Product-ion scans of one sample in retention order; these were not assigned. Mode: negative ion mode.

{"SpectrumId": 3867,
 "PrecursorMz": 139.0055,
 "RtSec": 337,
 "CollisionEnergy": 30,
 "peakList": [[71.9008, 77], [78.8739, 70], [96.9586, 1000], [139.0054, 407]]}

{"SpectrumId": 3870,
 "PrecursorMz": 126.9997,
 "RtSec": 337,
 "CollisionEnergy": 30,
 "peakList": [[126.2064, 207], [126.9037, 1000]]}

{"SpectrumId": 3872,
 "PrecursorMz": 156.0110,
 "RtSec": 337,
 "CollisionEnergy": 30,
 "peakList": [[79.9794, 40], [92.0490, 497], [156.0109, 1000]]}

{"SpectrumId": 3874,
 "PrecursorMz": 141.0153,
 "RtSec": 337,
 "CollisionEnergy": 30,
 "peakList": [[88.8951, 860], [90.3525, 936], [96.7710, 1000], [101.0496, 897]]}

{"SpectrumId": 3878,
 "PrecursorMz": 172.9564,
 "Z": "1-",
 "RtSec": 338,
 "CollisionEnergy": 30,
 "peakList": [[154.9458, 1000], [172.9564, 186]]}

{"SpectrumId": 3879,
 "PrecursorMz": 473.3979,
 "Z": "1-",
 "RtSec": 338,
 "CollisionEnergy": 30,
 "peakList": [[122.9857, 33], [170.0244, 30], [174.9821, 30], [473.3979, 1000]]}

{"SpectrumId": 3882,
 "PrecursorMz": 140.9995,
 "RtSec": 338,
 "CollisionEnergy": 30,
 "peakList": [[88.8295, 849], [135.3496, 1000]]}

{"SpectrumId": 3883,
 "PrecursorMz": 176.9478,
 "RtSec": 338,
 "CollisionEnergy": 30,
 "peakList": [[94.9792, 80], [156.9415, 1000], [158.9376, 84], [176.9481, 212]]}

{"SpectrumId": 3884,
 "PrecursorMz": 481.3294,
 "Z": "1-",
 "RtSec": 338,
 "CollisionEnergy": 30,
 "peakList": [[77.6290, 942], [78.2103, 976], [196.8576, 1000]]}

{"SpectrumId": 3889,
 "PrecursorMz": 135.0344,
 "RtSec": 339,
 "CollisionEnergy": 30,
 "peakList": [[76.0680, 1000], [109.1364, 907]]}

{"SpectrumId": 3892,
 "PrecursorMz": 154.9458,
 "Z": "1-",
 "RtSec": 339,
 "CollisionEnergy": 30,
 "peakList": [[72.9915, 45], [72.9964, 12], [77.0329, 13], [100.0524, 11], [154.9458, 1000]]}

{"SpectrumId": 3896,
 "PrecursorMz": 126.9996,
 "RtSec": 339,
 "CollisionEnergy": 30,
 "peakList": [[82.4059, 841], [100.0137, 1000], [117.2405, 865]]}

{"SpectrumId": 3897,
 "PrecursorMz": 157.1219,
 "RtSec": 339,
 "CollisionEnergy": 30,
 "peakList": [[75.0071, 49], [93.0524, 152], [98.9375, 191], [113.0955, 31], [113.9246, 616], [117.0721, 27], [157.1219, 1000]]}

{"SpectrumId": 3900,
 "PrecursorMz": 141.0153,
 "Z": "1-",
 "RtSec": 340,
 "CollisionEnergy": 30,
 "peakList": [[97.5204, 915], [100.4976, 848], [107.6605, 858], [135.1845, 1000]]}

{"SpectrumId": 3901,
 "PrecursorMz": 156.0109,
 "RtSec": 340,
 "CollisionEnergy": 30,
 "peakList": [[78.9720, 30], [79.9795, 39], [92.0489, 435], [156.0109, 1000]]}

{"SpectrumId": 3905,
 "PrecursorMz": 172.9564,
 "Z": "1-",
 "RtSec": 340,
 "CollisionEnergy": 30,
 "peakList": [[154.9458, 1000], [172.9564, 196]]}

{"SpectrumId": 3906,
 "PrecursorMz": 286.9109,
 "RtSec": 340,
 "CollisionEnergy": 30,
 "peakList": [[214.9131, 63], [232.9236, 1000]]}

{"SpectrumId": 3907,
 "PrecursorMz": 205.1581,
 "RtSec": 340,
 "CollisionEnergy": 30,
 "peakList": [[79.3333, 15], [201.3322, 23], [201.3509, 21], [205.1585, 1000]]}

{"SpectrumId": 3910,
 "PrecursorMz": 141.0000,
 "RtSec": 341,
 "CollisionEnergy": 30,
 "peakList": [[78.9040, 973], [83.8650, 954], [83.9351, 747], [86.9433, 791], [87.0604, 763], [88.0440, 1000], [101.0848, 930], [115.1566, 833], [119.9417, 749], [129.9877, 860]]}

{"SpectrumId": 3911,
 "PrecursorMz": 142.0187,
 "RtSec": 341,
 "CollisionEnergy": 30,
 "peakList": [[78.5200, 838], [78.7483, 873], [81.5508, 799], [90.6295, 1000], [122.7757, 923]]}

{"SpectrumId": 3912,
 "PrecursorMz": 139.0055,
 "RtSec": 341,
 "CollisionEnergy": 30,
 "peakList": [[96.9585, 1000], [107.7595, 46], [139.0055, 329]]}

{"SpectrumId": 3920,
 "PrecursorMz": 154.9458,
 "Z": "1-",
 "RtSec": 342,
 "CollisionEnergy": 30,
 "peakList": [[72.9915, 63], [79.0269, 13], [100.9387, 12], [154.9458, 1000]]}

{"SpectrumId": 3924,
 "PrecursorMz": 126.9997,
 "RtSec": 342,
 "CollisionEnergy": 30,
 "peakList": [[82.4824, 907], [112.9599, 1000]]}

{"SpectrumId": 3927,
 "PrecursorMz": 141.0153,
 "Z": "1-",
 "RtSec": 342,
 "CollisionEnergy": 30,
 "peakList": [[83.4371, 860], [87.3406, 1000], [107.8778, 896], [127.8229, 988], [141.0181, 860]]}

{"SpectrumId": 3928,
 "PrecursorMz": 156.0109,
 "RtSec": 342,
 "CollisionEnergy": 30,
 "peakList": [[79.9797, 26], [92.0490, 471], [156.0110, 1000]]}

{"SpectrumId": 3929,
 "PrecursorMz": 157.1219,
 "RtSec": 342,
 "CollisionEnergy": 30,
 "peakList": [[93.0525, 102], [96.9751, 36], [98.9374, 178], [113.9247, 770], [157.1219, 1000]]}

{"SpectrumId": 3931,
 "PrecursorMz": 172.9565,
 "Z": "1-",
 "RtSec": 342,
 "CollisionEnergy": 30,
 "peakList": [[154.9458, 1000], [172.9564, 196]]}

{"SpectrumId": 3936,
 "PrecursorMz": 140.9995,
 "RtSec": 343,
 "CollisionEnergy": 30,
 "peakList": [[96.2276, 854], [97.1587, 803], [98.1306, 1000]]}

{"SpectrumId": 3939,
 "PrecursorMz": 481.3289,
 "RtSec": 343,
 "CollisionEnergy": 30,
 "peakList": [[200.0207, 710], [201.7964, 1000], [225.7427, 876], [422.4510, 844]]}

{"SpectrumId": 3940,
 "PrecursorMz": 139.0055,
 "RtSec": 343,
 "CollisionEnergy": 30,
 "peakList": [[78.9797, 59], [95.0685, 48], [96.9585, 1000], [139.0056, 278]]}

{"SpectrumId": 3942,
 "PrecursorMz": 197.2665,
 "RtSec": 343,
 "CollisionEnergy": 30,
 "peakList": [[90.1860, 717], [100.3726, 729], [114.8737, 864], [134.0969, 841], [143.2248, 663], [154.9459, 1000]]}

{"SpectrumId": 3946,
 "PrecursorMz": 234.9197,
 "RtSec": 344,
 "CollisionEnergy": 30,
 "peakList": [[179.9919, 27], [214.9131, 153], [216.9091, 461], [234.9197, 1000]]}

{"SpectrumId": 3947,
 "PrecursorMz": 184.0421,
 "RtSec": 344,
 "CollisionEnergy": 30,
 "peakList": [[76.9684, 40], [166.0316, 59], [184.0420, 1000]]}

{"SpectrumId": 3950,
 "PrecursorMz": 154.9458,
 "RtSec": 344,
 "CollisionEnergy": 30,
 "peakList": [[72.9915, 41], [113.8441, 12], [154.9458, 1000]]}

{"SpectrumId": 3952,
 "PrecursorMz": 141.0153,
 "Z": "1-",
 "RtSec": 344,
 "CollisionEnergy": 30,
 "peakList": [[83.8019, 1000]]}

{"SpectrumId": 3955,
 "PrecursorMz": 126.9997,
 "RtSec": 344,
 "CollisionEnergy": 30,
 "peakList": [[110.4356, 1000], [118.7642, 989]]}

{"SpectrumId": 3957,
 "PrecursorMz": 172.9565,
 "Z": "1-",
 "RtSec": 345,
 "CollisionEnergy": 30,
 "peakList": [[154.9458, 1000], [172.9564, 215]]}

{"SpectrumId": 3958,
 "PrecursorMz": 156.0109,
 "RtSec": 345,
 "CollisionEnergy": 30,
 "peakList": [[78.9716, 28], [79.9796, 28], [92.0490, 471], [156.0109, 1000]]}

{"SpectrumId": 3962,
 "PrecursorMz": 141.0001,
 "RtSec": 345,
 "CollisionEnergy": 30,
 "peakList": [[74.1904, 989], [82.6238, 1000], [131.7241, 950]]}

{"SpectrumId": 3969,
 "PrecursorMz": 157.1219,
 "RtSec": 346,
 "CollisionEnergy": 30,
 "peakList": [[75.0072, 62], [93.0521, 65], [96.9745, 38], [98.9377, 129], [113.9247, 646], [157.1219, 1000]]}

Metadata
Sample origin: Homo sapiens
Mass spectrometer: Thermo Q Exactive Plus Orbitrap
Material: jejunum lumen supernatant
Time: time point 1
Method: CSH, negative mode
This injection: factor: Time point 1
Data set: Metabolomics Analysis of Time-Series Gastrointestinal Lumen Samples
